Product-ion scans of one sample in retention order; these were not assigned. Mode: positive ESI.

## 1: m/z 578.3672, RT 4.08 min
| m/z | rel. int. |
|---|---|
| 578.362 | 100 |
| 161.120 | 15 |
| 101.097 | 12 |
| 133.087 | 12 |
| 164.920 | 11 |
| 539.283 | 10 |
| 131.088 | 9 |
| 382.325 | 9 |
| 464.281 | 9 |
| 404.989 | 8 |
| 548.828 | 8 |
| 209.130 | 8 |
| 491.316 | 8 |
| 533.025 | 7 |
| 575.865 | 7 |
| 199.088 | 7 |
| 235.150 | 7 |
| 363.320 | 7 |
| 80.945 | 7 |
| 430.868 | 7 |
| 385.188 | 6 |
| 386.067 | 6 |

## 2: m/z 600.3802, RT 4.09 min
| m/z | rel. int. |
|---|---|
| 600.375 | 100 |
| 133.086 | 10 |
| 526.234 | 8 |
| 205.143 | 7 |
| 393.186 | 6 |
| 307.173 | 6 |
| 437.171 | 5 |
| 551.204 | 5 |
| 563.122 | 5 |
| 409.260 | 5 |
| 338.077 | 5 |
| 198.133 | 5 |
| 243.212 | 5 |
| 583.246 | 5 |
| 309.206 | 4 |
| 385.314 | 4 |
| 575.341 | 4 |
| 183.101 | 4 |
| 495.279 | 4 |
| 553.185 | 4 |
| 598.877 | 4 |
| 369.341 | 4 |

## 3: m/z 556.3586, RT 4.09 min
| m/z | rel. int. |
|---|---|
| 147.099 | 100 |
| 133.090 | 80 |
| 165.105 | 58 |
| 212.153 | 54 |
| 260.160 | 54 |
| 372.986 | 54 |
| 205.144 | 49 |
| 219.162 | 47 |
| 358.186 | 44 |
| 267.242 | 43 |
| 401.247 | 43 |
| 434.808 | 43 |
| 255.204 | 42 |
| 394.053 | 42 |
| 299.156 | 40 |
| 379.311 | 38 |
| 286.118 | 37 |
| 433.281 | 37 |
| 471.958 | 37 |
| 175.037 | 36 |
| 207.165 | 36 |
| 207.991 | 36 |

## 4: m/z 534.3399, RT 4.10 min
| m/z | rel. int. |
|---|---|
| 534.336 | 100 |
| 117.090 | 10 |
| 131.099 | 10 |
| 250.184 | 9 |
| 266.955 | 9 |
| 191.135 | 9 |
| 164.919 | 9 |
| 443.029 | 9 |
| 103.092 | 8 |
| 520.263 | 8 |
| 421.024 | 8 |
| 359.301 | 7 |
| 526.831 | 7 |
| 142.940 | 6 |
| 282.266 | 6 |
| 322.134 | 6 |
| 493.254 | 6 |
| 503.315 | 6 |
| 146.029 | 6 |
| 263.003 | 6 |
| 493.292 | 6 |
| 202.952 | 5 |

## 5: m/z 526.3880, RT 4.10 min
| m/z | rel. int. |
|---|---|
| 526.390 | 100 |
| 89.059 | 16 |
| 393.977 | 8 |
| 187.146 | 8 |
| 147.102 | 8 |
| 209.129 | 8 |
| 479.721 | 7 |
| 523.835 | 7 |
| 145.967 | 7 |
| 162.110 | 7 |
| 101.095 | 6 |
| 187.116 | 6 |
| 408.164 | 6 |
| 485.208 | 6 |
| 396.231 | 6 |
| 475.150 | 6 |
| 430.976 | 5 |
| 241.144 | 5 |
| 284.082 | 5 |
| 320.916 | 5 |
| 333.197 | 5 |
| 349.871 | 5 |

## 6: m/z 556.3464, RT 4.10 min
| m/z | rel. int. |
|---|---|
| 556.349 | 100 |
| 103.070 | 12 |
| 431.262 | 11 |
| 291.194 | 10 |
| 89.064 | 10 |
| 360.092 | 9 |
| 238.142 | 9 |
| 164.918 | 8 |
| 205.140 | 8 |
| 304.197 | 8 |
| 483.155 | 8 |
| 97.098 | 8 |
| 337.171 | 7 |
| 351.019 | 7 |
| 437.190 | 7 |
| 249.101 | 7 |
| 529.813 | 7 |
| 135.120 | 6 |
| 174.127 | 6 |
| 177.114 | 6 |
| 438.062 | 6 |
| 332.256 | 6 |

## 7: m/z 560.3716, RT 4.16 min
| m/z | rel. int. |
|---|---|
| 560.373 | 100 |
| 447.241 | 10 |
| 367.078 | 10 |
| 543.320 | 10 |
| 190.168 | 9 |
| 474.945 | 9 |
| 183.121 | 8 |
| 425.912 | 8 |
| 212.104 | 8 |
| 257.233 | 8 |
| 496.907 | 8 |
| 249.158 | 7 |
| 424.759 | 7 |
| 89.061 | 7 |
| 282.182 | 7 |
| 294.218 | 7 |
| 307.210 | 7 |
| 504.252 | 7 |
| 257.138 | 6 |
| 369.148 | 6 |
| 190.993 | 6 |
| 408.953 | 6 |

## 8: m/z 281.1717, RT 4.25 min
| m/z | rel. int. |
|---|---|
| 281.172 | 100 |
| 246.234 | 10 |
| 224.134 | 9 |
| 230.101 | 9 |
| 267.078 | 8 |
| 279.115 | 8 |
| 241.221 | 7 |
| 121.097 | 7 |
| 240.270 | 6 |
| 222.932 | 6 |
| 223.133 | 6 |
| 271.124 | 5 |
| 125.132 | 4 |

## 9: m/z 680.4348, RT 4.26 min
| m/z | rel. int. |
|---|---|
| 680.431 | 100 |
| 177.118 | 19 |
| 247.159 | 17 |
| 159.142 | 16 |
| 159.098 | 15 |
| 260.135 | 15 |
| 317.194 | 14 |
| 547.302 | 14 |
| 503.177 | 13 |
| 625.233 | 13 |
| 422.198 | 13 |
| 522.058 | 12 |
| 677.959 | 12 |
| 351.102 | 12 |
| 438.201 | 12 |
| 546.318 | 12 |
| 161.010 | 11 |
| 531.340 | 11 |
| 125.080 | 11 |
| 89.056 | 11 |
| 311.110 | 11 |
| 364.056 | 11 |

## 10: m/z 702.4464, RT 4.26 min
| m/z | rel. int. |
|---|---|
| 702.442 | 100 |
| 644.008 | 22 |
| 147.101 | 21 |
| 133.086 | 21 |
| 345.156 | 10 |
| 593.337 | 9 |
| 291.196 | 9 |
| 586.783 | 8 |
| 191.125 | 8 |
| 176.028 | 8 |
| 351.246 | 7 |
| 259.138 | 7 |
| 431.171 | 7 |
| 578.842 | 7 |
| 357.077 | 7 |
| 614.817 | 7 |
| 142.934 | 7 |
| 396.283 | 7 |
| 441.205 | 7 |
| 458.978 | 7 |
| 467.185 | 7 |
| 646.293 | 6 |

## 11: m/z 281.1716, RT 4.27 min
| m/z | rel. int. |
|---|---|
| 281.172 | 100 |
| 223.132 | 15 |
| 220.938 | 11 |
| 261.120 | 11 |
| 161.130 | 10 |
| 149.097 | 10 |
| 133.104 | 9 |
| 207.132 | 8 |
| 197.047 | 8 |
| 279.177 | 8 |
| 263.168 | 8 |
| 238.964 | 7 |
| 222.187 | 7 |
| 247.238 | 7 |
| 270.143 | 6 |
| 255.140 | 5 |

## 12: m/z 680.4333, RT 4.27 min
| m/z | rel. int. |
|---|---|
| 680.435 | 100 |
| 677.934 | 12 |
| 676.654 | 11 |
| 532.181 | 11 |
| 473.204 | 11 |
| 249.169 | 10 |
| 533.146 | 10 |
| 209.124 | 9 |
| 289.168 | 9 |
| 677.390 | 8 |
| 347.011 | 8 |
| 676.918 | 8 |
| 88.047 | 7 |
| 245.142 | 7 |
| 678.455 | 7 |
| 117.092 | 7 |
| 147.100 | 7 |
| 337.123 | 7 |
| 145.122 | 7 |
| 131.107 | 6 |
| 474.881 | 6 |
| 455.187 | 6 |

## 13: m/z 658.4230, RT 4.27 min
| m/z | rel. int. |
|---|---|
| 658.421 | 100 |
| 145.104 | 15 |
| 147.112 | 15 |
| 622.380 | 13 |
| 435.265 | 12 |
| 103.076 | 12 |
| 497.199 | 11 |
| 116.085 | 11 |
| 655.414 | 11 |
| 243.048 | 10 |
| 581.316 | 10 |
| 279.096 | 9 |
| 162.112 | 9 |
| 489.587 | 9 |
| 614.967 | 9 |
| 619.363 | 9 |
| 655.943 | 9 |
| 303.173 | 8 |
| 637.061 | 8 |
| 147.060 | 8 |
| 268.180 | 8 |
| 348.880 | 8 |

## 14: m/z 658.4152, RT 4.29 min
| m/z | rel. int. |
|---|---|
| 658.417 | 100 |
| 133.084 | 14 |
| 434.128 | 7 |
| 656.451 | 7 |
| 220.147 | 7 |
| 600.367 | 7 |
| 625.393 | 7 |
| 215.168 | 7 |
| 515.114 | 6 |
| 101.064 | 6 |
| 176.123 | 6 |
| 263.142 | 6 |
| 540.046 | 6 |
| 499.150 | 6 |
| 580.292 | 5 |
| 620.240 | 5 |
| 409.171 | 5 |
| 481.076 | 5 |
| 521.226 | 5 |
| 647.936 | 5 |
| 211.144 | 4 |
| 391.186 | 4 |

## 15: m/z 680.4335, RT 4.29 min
| m/z | rel. int. |
|---|---|
| 680.430 | 100 |
| 89.060 | 15 |
| 395.704 | 11 |
| 466.121 | 11 |
| 456.737 | 9 |
| 634.282 | 8 |
| 678.449 | 8 |
| 367.985 | 7 |
| 147.101 | 7 |
| 584.547 | 7 |
| 153.087 | 7 |
| 179.104 | 7 |
| 513.260 | 7 |
| 624.728 | 6 |
| 630.997 | 6 |
| 391.202 | 6 |
| 558.684 | 6 |
| 266.978 | 6 |
| 374.214 | 6 |
| 622.217 | 6 |
| 398.319 | 6 |
| 514.191 | 6 |

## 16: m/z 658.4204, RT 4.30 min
| m/z | rel. int. |
|---|---|
| 658.421 | 100 |
| 551.380 | 12 |
| 546.807 | 11 |
| 513.297 | 10 |
| 161.136 | 10 |
| 259.165 | 9 |
| 357.143 | 9 |
| 563.385 | 8 |
| 331.160 | 8 |
| 389.229 | 8 |
| 474.146 | 8 |
| 601.815 | 7 |
| 312.233 | 7 |
| 205.144 | 7 |
| 227.114 | 7 |
| 321.239 | 7 |
| 241.002 | 7 |
| 483.310 | 7 |
| 267.897 | 6 |
| 305.212 | 6 |
| 604.397 | 6 |
| 655.909 | 6 |

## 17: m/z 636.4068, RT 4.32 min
| m/z | rel. int. |
|---|---|
| 636.399 | 100 |
| 457.171 | 10 |
| 601.366 | 9 |
| 284.101 | 9 |
| 149.133 | 8 |
| 338.222 | 8 |
| 90.062 | 8 |
| 152.065 | 8 |
| 216.133 | 8 |
| 424.170 | 7 |
| 468.260 | 7 |
| 472.875 | 7 |
| 485.927 | 7 |
| 498.260 | 7 |
| 559.293 | 7 |
| 333.206 | 7 |
| 248.167 | 7 |
| 543.134 | 7 |
| 281.187 | 7 |
| 517.973 | 7 |
| 584.683 | 6 |
| 89.055 | 6 |

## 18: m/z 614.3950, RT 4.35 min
| m/z | rel. int. |
|---|---|
| 614.397 | 100 |
| 89.061 | 42 |
| 611.302 | 17 |
| 133.082 | 17 |
| 400.236 | 15 |
| 217.179 | 14 |
| 582.869 | 13 |
| 600.242 | 13 |
| 256.178 | 12 |
| 612.428 | 12 |
| 571.249 | 11 |
| 599.262 | 11 |
| 172.090 | 11 |
| 195.075 | 11 |
| 455.181 | 11 |
| 557.374 | 11 |
| 101.058 | 11 |
| 391.177 | 11 |
| 167.983 | 10 |
| 235.146 | 10 |
| 254.163 | 10 |
| 433.275 | 10 |

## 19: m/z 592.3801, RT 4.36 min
| m/z | rel. int. |
|---|---|
| 592.380 | 100 |
| 145.125 | 10 |
| 230.148 | 10 |
| 385.284 | 10 |
| 578.462 | 9 |
| 260.141 | 8 |
| 145.082 | 8 |
| 589.026 | 8 |
| 348.983 | 8 |
| 531.886 | 8 |
| 554.269 | 8 |
| 590.405 | 8 |
| 310.200 | 8 |
| 458.959 | 8 |
| 103.075 | 7 |
| 335.220 | 7 |
| 89.057 | 7 |
| 572.258 | 6 |
| 589.880 | 6 |
| 159.135 | 6 |
| 473.159 | 6 |
| 565.293 | 6 |

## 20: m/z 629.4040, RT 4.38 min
| m/z | rel. int. |
|---|---|
| 629.396 | 100 |
| 103.037 | 14 |
| 626.326 | 13 |
| 211.931 | 13 |
| 172.108 | 12 |
| 315.181 | 11 |
| 152.071 | 11 |
| 592.880 | 11 |
| 606.288 | 11 |
| 89.059 | 11 |
| 210.129 | 10 |
| 394.942 | 10 |
| 173.123 | 10 |
| 299.166 | 10 |
| 246.927 | 10 |
| 596.103 | 10 |
| 572.250 | 9 |
| 609.110 | 9 |
| 627.491 | 9 |
| 147.103 | 8 |
| 143.087 | 8 |
| 299.036 | 8 |

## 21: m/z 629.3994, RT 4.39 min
| m/z | rel. int. |
|---|---|
| 629.393 | 100 |
| 315.191 | 12 |
| 151.086 | 10 |
| 103.076 | 10 |
| 115.117 | 9 |
| 545.638 | 9 |
| 192.130 | 9 |
| 293.269 | 8 |
| 473.180 | 8 |
| 540.242 | 7 |
| 419.019 | 7 |
| 475.281 | 7 |
| 426.283 | 7 |
| 293.212 | 6 |
| 460.366 | 6 |
| 568.997 | 6 |
| 593.356 | 6 |
| 464.092 | 6 |
| 133.083 | 6 |
| 291.097 | 6 |
| 384.044 | 6 |
| 131.104 | 6 |

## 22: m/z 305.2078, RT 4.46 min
| m/z | rel. int. |
|---|---|
| 305.207 | 100 |
| 155.108 | 16 |
| 90.050 | 9 |
| 121.101 | 9 |
| 289.246 | 8 |
| 189.166 | 7 |

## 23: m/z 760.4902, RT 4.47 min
| m/z | rel. int. |
|---|---|
| 760.490 | 100 |
| 203.172 | 18 |
| 327.193 | 16 |
| 201.119 | 15 |
| 235.157 | 14 |
| 667.388 | 14 |
| 205.142 | 13 |
| 87.083 | 13 |
| 268.145 | 13 |
| 132.979 | 12 |
| 623.068 | 12 |
| 291.140 | 12 |
| 319.218 | 12 |
| 211.118 | 10 |
| 520.517 | 10 |
| 699.087 | 10 |
| 722.102 | 10 |
| 757.432 | 10 |
| 291.007 | 10 |
| 563.332 | 10 |
| 721.347 | 10 |
| 757.500 | 10 |

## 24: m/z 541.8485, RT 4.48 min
| m/z | rel. int. |
|---|---|
| 541.851 | 100 |
| 330.192 | 41 |
| 539.327 | 29 |
| 209.128 | 25 |
| 433.939 | 25 |
| 286.274 | 23 |
| 386.978 | 20 |
| 319.144 | 20 |
| 539.674 | 20 |
| 316.132 | 18 |
| 133.084 | 17 |
| 295.153 | 17 |
| 343.199 | 15 |
| 305.210 | 14 |
| 356.886 | 14 |
| 487.246 | 14 |
| 514.225 | 14 |
| 307.315 | 13 |
| 135.003 | 13 |
| 327.190 | 13 |
| 352.856 | 13 |
| 457.057 | 13 |

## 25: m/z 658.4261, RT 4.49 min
| m/z | rel. int. |
|---|---|
| 635.387 | 100 |
| 293.223 | 83 |
| 439.702 | 76 |
| 609.628 | 73 |
| 655.461 | 70 |
| 117.084 | 68 |
| 576.837 | 68 |
| 178.101 | 66 |
| 271.201 | 66 |
| 543.902 | 63 |
| 595.300 | 63 |
| 192.139 | 61 |
| 212.088 | 61 |
| 180.106 | 59 |
| 187.111 | 59 |
| 647.429 | 58 |
| 602.950 | 56 |
| 283.104 | 54 |
| 389.208 | 53 |
| 89.058 | 51 |
| 294.187 | 51 |
| 296.228 | 51 |

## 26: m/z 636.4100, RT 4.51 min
| m/z | rel. int. |
|---|---|
| 636.405 | 100 |
| 133.090 | 14 |
| 501.065 | 12 |
| 337.244 | 10 |
| 359.212 | 10 |
| 493.344 | 8 |
| 319.219 | 8 |
| 290.247 | 8 |
| 634.442 | 7 |
| 220.887 | 7 |
| 596.308 | 7 |
| 602.704 | 7 |
| 237.147 | 6 |
| 351.274 | 6 |
| 393.189 | 6 |
| 598.982 | 6 |
| 131.105 | 6 |
| 517.167 | 6 |
| 500.113 | 6 |
| 301.920 | 6 |
| 131.067 | 5 |
| 146.120 | 5 |

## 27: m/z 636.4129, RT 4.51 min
| m/z | rel. int. |
|---|---|
| 636.406 | 100 |
| 633.927 | 13 |
| 191.127 | 11 |
| 167.130 | 10 |
| 501.117 | 10 |
| 283.154 | 9 |
| 87.069 | 8 |
| 145.120 | 7 |
| 250.171 | 7 |
| 537.270 | 7 |
| 186.124 | 7 |
| 208.139 | 7 |
| 489.052 | 7 |
| 523.362 | 7 |
| 235.148 | 7 |
| 421.152 | 6 |
| 599.873 | 6 |
| 621.220 | 6 |
| 315.203 | 6 |
| 103.073 | 6 |
| 247.161 | 6 |
| 501.340 | 5 |

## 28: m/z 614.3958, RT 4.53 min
| m/z | rel. int. |
|---|---|
| 614.394 | 100 |
| 89.060 | 33 |
| 103.073 | 25 |
| 147.102 | 18 |
| 205.151 | 15 |
| 545.225 | 13 |
| 206.128 | 12 |
| 101.095 | 12 |
| 160.111 | 11 |
| 263.181 | 11 |
| 448.314 | 11 |
| 612.302 | 11 |
| 510.158 | 11 |
| 532.190 | 11 |
| 375.250 | 10 |
| 481.346 | 10 |
| 173.119 | 10 |
| 88.083 | 10 |
| 134.090 | 10 |
| 146.997 | 10 |
| 253.091 | 10 |
| 299.160 | 10 |

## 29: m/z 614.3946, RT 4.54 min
| m/z | rel. int. |
|---|---|
| 614.388 | 100 |
| 478.202 | 23 |
| 299.142 | 22 |
| 133.084 | 16 |
| 607.801 | 14 |
| 612.398 | 12 |
| 176.143 | 10 |
| 590.312 | 9 |
| 581.328 | 9 |
| 583.255 | 9 |
| 584.884 | 9 |
| 599.250 | 9 |
| 191.140 | 8 |
| 210.086 | 8 |
| 237.157 | 8 |
| 525.204 | 8 |
| 288.192 | 8 |
| 191.123 | 8 |
| 611.909 | 8 |
| 340.199 | 7 |
| 343.229 | 7 |
| 486.936 | 7 |

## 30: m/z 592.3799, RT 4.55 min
| m/z | rel. int. |
|---|---|
| 592.375 | 100 |
| 589.901 | 14 |
| 301.157 | 13 |
| 321.240 | 12 |
| 540.437 | 12 |
| 230.135 | 10 |
| 300.139 | 10 |
| 496.197 | 10 |
| 147.099 | 10 |
| 89.056 | 9 |
| 522.221 | 9 |
| 482.997 | 9 |
| 559.153 | 9 |
| 332.233 | 8 |
| 191.129 | 8 |
| 303.246 | 8 |
| 321.203 | 8 |
| 473.112 | 8 |
| 479.219 | 8 |
| 383.178 | 8 |
| 549.310 | 8 |
| 590.296 | 8 |

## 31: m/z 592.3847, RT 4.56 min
| m/z | rel. int. |
|---|---|
| 301.163 | 100 |
| 217.149 | 33 |
| 486.856 | 32 |
| 186.122 | 30 |
| 374.223 | 30 |
| 191.121 | 29 |
| 245.135 | 29 |
| 118.086 | 28 |
| 590.374 | 28 |
| 329.212 | 28 |
| 291.190 | 27 |
| 332.923 | 27 |
| 474.794 | 27 |
| 403.243 | 25 |
| 590.310 | 25 |
| 101.057 | 24 |
| 439.155 | 24 |
| 302.159 | 23 |
| 368.720 | 22 |
| 482.035 | 22 |
| 510.306 | 22 |
| 353.959 | 21 |

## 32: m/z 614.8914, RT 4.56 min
| m/z | rel. int. |
|---|---|
| 614.897 | 100 |
| 613.382 | 14 |
| 583.259 | 13 |
| 599.266 | 13 |
| 261.807 | 12 |
| 301.214 | 12 |
| 452.218 | 12 |
| 582.249 | 12 |
| 598.008 | 11 |
| 510.608 | 11 |
| 477.176 | 11 |
| 393.208 | 10 |
| 581.373 | 10 |
| 581.177 | 10 |
| 586.968 | 10 |
| 285.129 | 9 |
| 315.127 | 9 |
| 133.082 | 9 |
| 189.164 | 9 |
| 493.383 | 9 |
| 589.250 | 9 |
| 579.037 | 8 |

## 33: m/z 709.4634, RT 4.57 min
| m/z | rel. int. |
|---|---|
| 707.148 | 100 |
| 206.135 | 84 |
| 502.197 | 76 |
| 527.188 | 76 |
| 398.188 | 72 |
| 707.456 | 72 |
| 297.131 | 68 |
| 327.191 | 68 |
| 331.235 | 68 |
| 401.215 | 68 |
| 235.152 | 66 |
| 473.709 | 66 |
| 158.905 | 64 |
| 337.199 | 64 |
| 410.971 | 64 |
| 457.132 | 64 |
| 610.312 | 64 |
| 149.018 | 62 |
| 503.267 | 62 |
| 543.064 | 60 |
| 705.904 | 60 |
| 203.124 | 58 |

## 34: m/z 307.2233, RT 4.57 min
| m/z | rel. int. |
|---|---|
| 307.223 | 100 |
| 291.231 | 19 |
| 289.266 | 10 |
| 219.188 | 9 |
| 238.047 | 9 |
| 245.219 | 9 |
| 305.145 | 8 |
| 83.083 | 8 |
| 165.124 | 7 |
| 127.077 | 6 |
| 128.955 | 6 |
| 133.101 | 6 |
| 80.951 | 5 |
| 198.081 | 5 |

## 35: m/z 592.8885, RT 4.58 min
| m/z | rel. int. |
|---|---|
| 301.152 | 100 |
| 427.398 | 32 |
| 591.378 | 31 |
| 305.222 | 30 |
| 548.037 | 28 |
| 82.944 | 26 |
| 419.110 | 25 |
| 508.791 | 23 |
| 548.335 | 23 |
| 549.339 | 23 |
| 401.108 | 22 |
| 437.218 | 22 |
| 159.140 | 21 |
| 466.879 | 21 |
| 515.336 | 19 |
| 444.347 | 19 |
| 578.857 | 19 |
| 241.142 | 18 |
| 159.108 | 18 |
| 194.114 | 18 |
| 463.014 | 18 |
| 507.191 | 18 |

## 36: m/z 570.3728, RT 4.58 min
| m/z | rel. int. |
|---|---|
| 570.365 | 100 |
| 529.812 | 18 |
| 237.150 | 14 |
| 535.333 | 14 |
| 101.094 | 13 |
| 343.272 | 11 |
| 568.683 | 11 |
| 319.193 | 11 |
| 359.189 | 11 |
| 249.173 | 10 |
| 417.228 | 10 |
| 550.851 | 10 |
| 377.155 | 9 |
| 423.312 | 9 |
| 507.331 | 9 |
| 567.349 | 9 |
| 568.438 | 9 |
| 533.220 | 9 |
| 235.930 | 8 |
| 177.094 | 8 |
| 254.947 | 8 |
| 317.205 | 8 |

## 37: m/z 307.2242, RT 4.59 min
| m/z | rel. int. |
|---|---|
| 307.224 | 100 |
| 232.993 | 11 |
| 291.231 | 11 |
| 95.083 | 11 |
| 131.085 | 11 |
| 81.069 | 9 |
| 281.153 | 9 |
| 238.917 | 8 |
| 225.188 | 8 |
| 248.131 | 8 |
| 287.170 | 8 |
| 207.164 | 8 |
| 305.164 | 5 |
| 305.134 | 5 |
| 282.144 | 4 |

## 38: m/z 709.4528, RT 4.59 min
| m/z | rel. int. |
|---|---|
| 709.452 | 100 |
| 648.179 | 11 |
| 706.975 | 11 |
| 432.732 | 11 |
| 672.443 | 10 |
| 350.856 | 9 |
| 277.160 | 9 |
| 705.953 | 8 |
| 545.346 | 7 |
| 679.421 | 7 |
| 358.328 | 7 |
| 649.124 | 7 |
| 308.092 | 7 |
| 433.248 | 7 |
| 202.106 | 6 |
| 365.135 | 6 |
| 375.201 | 6 |
| 389.160 | 6 |
| 266.169 | 6 |
| 565.811 | 6 |
| 669.393 | 6 |
| 668.207 | 6 |

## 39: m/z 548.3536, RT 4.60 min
| m/z | rel. int. |
|---|---|
| 548.352 | 100 |
| 546.475 | 15 |
| 268.160 | 14 |
| 293.205 | 14 |
| 321.190 | 14 |
| 322.166 | 13 |
| 274.154 | 13 |
| 89.059 | 12 |
| 545.006 | 12 |
| 147.095 | 12 |
| 513.356 | 12 |
| 415.288 | 12 |
| 545.262 | 12 |
| 515.161 | 11 |
| 289.132 | 11 |
| 399.319 | 11 |
| 263.245 | 11 |
| 339.244 | 11 |
| 401.262 | 11 |
| 425.084 | 11 |
| 288.197 | 10 |
| 210.807 | 10 |

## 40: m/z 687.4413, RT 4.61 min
| m/z | rel. int. |
|---|---|
| 687.443 | 100 |
| 403.234 | 13 |
| 466.032 | 13 |
| 117.086 | 12 |
| 270.819 | 12 |
| 101.096 | 12 |
| 684.966 | 12 |
| 271.121 | 11 |
| 408.289 | 11 |
| 658.851 | 11 |
| 559.213 | 11 |
| 672.280 | 11 |
| 404.739 | 11 |
| 467.072 | 11 |
| 309.870 | 10 |
| 485.204 | 10 |
| 432.260 | 10 |
| 667.737 | 10 |
| 569.629 | 10 |
| 573.277 | 10 |
| 643.094 | 10 |
| 666.405 | 10 |

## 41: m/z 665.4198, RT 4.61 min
| m/z | rel. int. |
|---|---|
| 622.012 | 100 |
| 662.925 | 85 |
| 201.125 | 83 |
| 268.176 | 83 |
| 559.908 | 78 |
| 87.076 | 76 |
| 502.879 | 74 |
| 138.100 | 72 |
| 449.886 | 72 |
| 320.252 | 70 |
| 535.320 | 70 |
| 614.880 | 70 |
| 89.062 | 65 |
| 587.189 | 65 |
| 82.945 | 63 |
| 409.153 | 63 |
| 531.214 | 61 |
| 572.802 | 59 |
| 641.405 | 59 |
| 101.094 | 57 |
| 295.170 | 57 |
| 639.246 | 57 |

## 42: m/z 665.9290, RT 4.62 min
| m/z | rel. int. |
|---|---|
| 665.927 | 100 |
| 663.453 | 39 |
| 662.928 | 28 |
| 279.200 | 25 |
| 191.126 | 22 |
| 590.234 | 21 |
| 483.226 | 19 |
| 585.070 | 19 |
| 87.085 | 18 |
| 310.698 | 18 |
| 580.996 | 18 |
| 632.828 | 18 |
| 239.083 | 17 |
| 653.047 | 17 |
| 349.207 | 16 |
| 445.137 | 16 |
| 145.122 | 16 |
| 615.183 | 16 |
| 663.553 | 16 |
| 297.118 | 15 |
| 649.870 | 15 |
| 523.240 | 15 |

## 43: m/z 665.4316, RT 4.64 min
| m/z | rel. int. |
|---|---|
| 665.429 | 100 |
| 319.223 | 8 |
| 256.217 | 8 |
| 385.260 | 8 |
| 145.114 | 7 |
| 165.100 | 7 |
| 205.145 | 7 |
| 287.125 | 7 |
| 350.230 | 7 |
| 635.904 | 7 |
| 202.201 | 7 |
| 367.231 | 7 |
| 518.980 | 7 |
| 662.443 | 7 |
| 288.991 | 6 |
| 388.221 | 6 |
| 619.314 | 6 |
| 385.890 | 6 |
| 603.131 | 6 |
| 101.093 | 6 |
| 216.135 | 6 |
| 379.143 | 6 |

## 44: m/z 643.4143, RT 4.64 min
| m/z | rel. int. |
|---|---|
| 643.419 | 100 |
| 640.388 | 22 |
| 334.164 | 15 |
| 613.394 | 15 |
| 243.216 | 14 |
| 461.273 | 14 |
| 599.255 | 14 |
| 641.301 | 13 |
| 641.406 | 13 |
| 329.192 | 12 |
| 277.076 | 12 |
| 203.163 | 11 |
| 148.954 | 11 |
| 534.331 | 11 |
| 541.212 | 10 |
| 462.215 | 10 |
| 255.243 | 10 |
| 289.217 | 9 |
| 317.119 | 9 |
| 597.440 | 9 |
| 347.212 | 9 |
| 606.233 | 9 |

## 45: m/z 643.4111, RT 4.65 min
| m/z | rel. int. |
|---|---|
| 643.404 | 100 |
| 186.126 | 18 |
| 208.118 | 18 |
| 469.320 | 18 |
| 640.398 | 16 |
| 554.091 | 13 |
| 582.225 | 13 |
| 640.955 | 13 |
| 86.096 | 12 |
| 619.843 | 11 |
| 161.016 | 11 |
| 237.155 | 11 |
| 103.099 | 11 |
| 641.155 | 11 |
| 191.107 | 10 |
| 219.167 | 10 |
| 326.202 | 10 |
| 477.282 | 10 |
| 612.042 | 10 |
| 101.060 | 9 |
| 173.144 | 9 |
| 103.071 | 9 |

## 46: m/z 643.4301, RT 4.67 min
| m/z | rel. int. |
|---|---|
| 89.060 | 100 |
| 469.324 | 97 |
| 213.116 | 91 |
| 605.264 | 80 |
| 306.078 | 69 |
| 517.930 | 65 |
| 87.045 | 63 |
| 183.102 | 60 |
| 322.245 | 60 |
| 271.072 | 58 |
| 298.186 | 58 |
| 546.984 | 58 |
| 345.241 | 54 |
| 315.192 | 52 |
| 614.368 | 51 |
| 135.078 | 49 |
| 420.764 | 49 |
| 587.165 | 49 |
| 601.179 | 49 |
| 199.019 | 48 |
| 234.065 | 46 |
| 446.232 | 46 |

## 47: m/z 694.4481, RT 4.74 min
| m/z | rel. int. |
|---|---|
| 694.445 | 100 |
| 413.199 | 15 |
| 535.527 | 11 |
| 692.464 | 11 |
| 315.193 | 10 |
| 533.305 | 10 |
| 641.088 | 10 |
| 656.387 | 10 |
| 691.972 | 10 |
| 103.077 | 10 |
| 173.156 | 10 |
| 307.088 | 10 |
| 635.357 | 10 |
| 644.392 | 10 |
| 379.968 | 9 |
| 381.218 | 9 |
| 208.129 | 9 |
| 361.245 | 9 |
| 432.328 | 9 |
| 312.298 | 9 |
| 551.044 | 9 |
| 643.405 | 9 |

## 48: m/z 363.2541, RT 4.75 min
| m/z | rel. int. |
|---|---|
| 363.252 | 100 |
| 361.266 | 21 |
| 361.241 | 19 |
| 359.255 | 11 |
| 329.238 | 10 |
| 218.009 | 9 |
| 233.014 | 9 |
| 115.112 | 8 |
| 301.252 | 8 |
| 315.262 | 8 |
| 345.150 | 8 |
| 357.235 | 8 |
| 341.098 | 7 |
| 213.010 | 7 |
| 325.148 | 6 |
| 248.859 | 6 |

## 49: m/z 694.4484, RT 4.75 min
| m/z | rel. int. |
|---|---|
| 694.450 | 100 |
| 691.441 | 25 |
| 359.200 | 14 |
| 89.058 | 14 |
| 185.104 | 13 |
| 499.275 | 12 |
| 186.131 | 12 |
| 691.958 | 11 |
| 103.074 | 11 |
| 692.424 | 11 |
| 227.797 | 10 |
| 264.200 | 10 |
| 403.228 | 10 |
| 606.390 | 10 |
| 654.471 | 10 |
| 222.138 | 10 |
| 501.193 | 10 |
| 680.903 | 10 |
| 657.915 | 9 |
| 109.099 | 9 |
| 264.801 | 9 |
| 133.079 | 9 |

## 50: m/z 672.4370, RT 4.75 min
| m/z | rel. int. |
|---|---|
| 672.443 | 100 |
| 448.947 | 28 |
| 448.751 | 23 |
| 252.162 | 20 |
| 646.265 | 20 |
| 164.912 | 19 |
| 281.136 | 19 |
| 103.077 | 19 |
| 577.137 | 19 |
| 602.195 | 19 |
| 101.060 | 18 |
| 447.186 | 18 |
| 473.140 | 18 |
| 184.074 | 17 |
| 211.138 | 17 |
| 145.122 | 17 |
| 365.259 | 17 |
| 628.234 | 17 |
| 533.328 | 16 |
| 567.101 | 16 |
| 654.190 | 16 |
| 191.129 | 15 |

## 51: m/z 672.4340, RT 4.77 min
| m/z | rel. int. |
|---|---|
| 672.434 | 100 |
| 573.029 | 15 |
| 103.077 | 13 |
| 669.911 | 12 |
| 191.135 | 12 |
| 565.732 | 11 |
| 283.258 | 11 |
| 482.697 | 11 |
| 403.171 | 10 |
| 328.011 | 10 |
| 617.187 | 10 |
| 314.188 | 10 |
| 375.010 | 10 |
| 389.180 | 10 |
| 431.249 | 10 |
| 543.303 | 10 |
| 641.178 | 10 |
| 178.117 | 9 |
| 470.279 | 9 |
| 215.143 | 9 |
| 310.129 | 9 |
| 133.087 | 8 |

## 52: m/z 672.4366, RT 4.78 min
| m/z | rel. int. |
|---|---|
| 672.431 | 100 |
| 359.200 | 11 |
| 458.287 | 9 |
| 375.254 | 8 |
| 669.955 | 8 |
| 670.415 | 7 |
| 345.225 | 7 |
| 221.136 | 6 |
| 668.940 | 6 |
| 266.221 | 6 |
| 376.260 | 6 |
| 194.116 | 6 |
| 544.720 | 6 |
| 258.808 | 5 |
| 635.399 | 5 |
| 249.162 | 5 |
| 173.150 | 5 |
| 299.148 | 5 |
| 131.103 | 5 |
| 615.325 | 5 |
| 628.549 | 5 |
| 639.343 | 5 |

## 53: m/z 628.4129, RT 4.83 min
| m/z | rel. int. |
|---|---|
| 628.406 | 100 |
| 103.077 | 13 |
| 89.058 | 12 |
| 241.138 | 12 |
| 347.208 | 12 |
| 123.073 | 11 |
| 626.387 | 10 |
| 375.214 | 10 |
| 626.074 | 10 |
| 316.823 | 10 |
| 612.346 | 10 |
| 117.055 | 9 |
| 203.160 | 9 |
| 272.122 | 9 |
| 511.348 | 9 |
| 323.203 | 9 |
| 422.160 | 9 |
| 589.373 | 9 |
| 172.992 | 8 |
| 205.145 | 8 |
| 556.965 | 8 |
| 133.088 | 8 |

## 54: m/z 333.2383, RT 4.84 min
| m/z | rel. int. |
|---|---|
| 213.082 | 100 |
| 315.233 | 69 |
| 220.932 | 66 |
| 141.091 | 60 |
| 242.108 | 59 |
| 270.235 | 59 |
| 119.086 | 52 |
| 153.875 | 52 |
| 239.240 | 50 |
| 245.147 | 48 |
| 331.221 | 43 |
| 167.996 | 41 |
| 327.112 | 36 |
| 212.885 | 29 |

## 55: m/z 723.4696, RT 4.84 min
| m/z | rel. int. |
|---|---|
| 723.472 | 100 |
| 720.987 | 29 |
| 103.080 | 16 |
| 102.096 | 14 |
| 465.256 | 13 |
| 215.134 | 13 |
| 636.727 | 12 |
| 301.122 | 12 |
| 355.148 | 12 |
| 509.032 | 12 |
| 403.117 | 11 |
| 459.263 | 11 |
| 686.467 | 11 |
| 720.868 | 11 |
| 89.059 | 11 |
| 486.334 | 11 |
| 139.113 | 11 |
| 383.193 | 11 |
| 147.104 | 10 |
| 672.906 | 10 |
| 685.102 | 10 |
| 355.230 | 10 |

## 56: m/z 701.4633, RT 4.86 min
| m/z | rel. int. |
|---|---|
| 701.458 | 100 |
| 330.227 | 18 |
| 699.170 | 17 |
| 698.447 | 17 |
| 347.263 | 17 |
| 358.250 | 17 |
| 363.281 | 17 |
| 115.110 | 16 |
| 343.219 | 16 |
| 344.214 | 15 |
| 184.889 | 13 |
| 390.998 | 13 |
| 321.265 | 13 |
| 359.178 | 13 |
| 244.851 | 12 |
| 253.030 | 12 |
| 269.174 | 12 |
| 389.180 | 12 |
| 341.097 | 11 |
| 415.225 | 11 |
| 421.243 | 11 |
| 605.247 | 11 |

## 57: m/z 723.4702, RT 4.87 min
| m/z | rel. int. |
|---|---|
| 723.462 | 100 |
| 721.426 | 14 |
| 298.102 | 14 |
| 343.224 | 13 |
| 299.753 | 13 |
| 515.209 | 13 |
| 159.136 | 12 |
| 579.928 | 12 |
| 402.256 | 12 |
| 249.167 | 11 |
| 720.353 | 11 |
| 235.157 | 10 |
| 226.060 | 10 |
| 418.258 | 10 |
| 660.058 | 10 |
| 720.971 | 10 |
| 433.280 | 10 |
| 687.958 | 9 |
| 702.450 | 9 |
| 564.238 | 9 |
| 701.042 | 9 |
| 271.109 | 9 |

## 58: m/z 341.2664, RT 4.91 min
| m/z | rel. int. |
|---|---|
| 341.269 | 100 |
| 307.227 | 7 |
| 323.277 | 7 |
| 154.129 | 7 |
| 321.277 | 6 |
| 221.118 | 6 |
| 263.235 | 5 |
| 172.956 | 5 |
| 231.212 | 5 |
| 80.947 | 5 |
| 326.071 | 4 |
| 321.221 | 4 |
| 282.241 | 3 |

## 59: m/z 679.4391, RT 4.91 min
| m/z | rel. int. |
|---|---|
| 679.439 | 100 |
| 288.111 | 20 |
| 677.480 | 20 |
| 322.248 | 17 |
| 382.850 | 17 |
| 663.043 | 15 |
| 101.101 | 15 |
| 609.346 | 15 |
| 80.946 | 14 |
| 179.140 | 13 |
| 89.061 | 12 |
| 159.136 | 12 |
| 438.110 | 12 |
| 131.107 | 11 |
| 633.440 | 11 |
| 471.227 | 10 |
| 584.104 | 10 |
| 635.124 | 10 |
| 677.426 | 10 |
| 624.128 | 10 |
| 400.096 | 10 |
| 655.746 | 10 |

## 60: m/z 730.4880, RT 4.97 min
| m/z | rel. int. |
|---|---|
| 320.259 | 100 |
| 204.177 | 98 |
| 276.167 | 98 |
| 101.094 | 88 |
| 728.837 | 88 |
| 399.207 | 83 |
| 687.460 | 81 |
| 223.148 | 79 |
| 259.170 | 76 |
| 709.971 | 76 |
| 383.189 | 74 |
| 241.164 | 67 |
| 547.211 | 67 |
| 647.971 | 67 |
| 727.439 | 67 |
| 727.981 | 67 |
| 316.139 | 64 |
| 459.293 | 64 |
| 461.320 | 64 |
| 465.215 | 64 |
| 527.256 | 64 |
| 727.170 | 64 |

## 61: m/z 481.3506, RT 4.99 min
| m/z | rel. int. |
|---|---|
| 481.351 | 100 |
| 319.266 | 20 |
| 339.249 | 18 |
| 423.347 | 16 |
| 263.235 | 12 |
| 479.349 | 12 |
| 389.333 | 10 |
| 159.080 | 9 |
| 189.006 | 9 |
| 245.161 | 9 |
| 177.097 | 8 |
| 253.176 | 8 |
| 99.081 | 8 |
| 105.069 | 8 |
| 325.096 | 8 |
| 287.250 | 8 |
| 322.052 | 7 |
| 404.339 | 7 |
| 465.336 | 7 |
| 155.107 | 7 |
| 199.154 | 7 |
| 429.330 | 7 |

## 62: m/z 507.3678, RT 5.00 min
| m/z | rel. int. |
|---|---|
| 507.367 | 100 |
| 505.350 | 91 |
| 339.251 | 14 |
| 333.247 | 9 |
| 321.236 | 9 |
| 251.156 | 9 |
| 209.154 | 7 |
| 505.297 | 7 |
| 487.371 | 7 |
| 209.998 | 6 |
| 305.242 | 6 |
| 453.336 | 6 |
| 505.414 | 6 |
| 173.134 | 6 |
| 204.980 | 6 |
| 99.077 | 6 |
| 230.116 | 6 |
| 191.176 | 5 |
| 109.099 | 5 |
| 209.112 | 5 |
| 280.242 | 5 |
| 357.248 | 5 |

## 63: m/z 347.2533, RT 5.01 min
| m/z | rel. int. |
|---|---|
| 347.257 | 100 |
| 302.023 | 3 |
| 298.060 | 3 |
| 300.800 | 2 |
| 301.974 | 2 |
| 211.160 | 2 |
| 225.146 | 2 |
| 345.243 | 2 |
| 287.268 | 1 |
| 287.786 | 1 |

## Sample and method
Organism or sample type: Homo sapiens
MS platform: maXis
Dataset: DrugMetabolism
Repository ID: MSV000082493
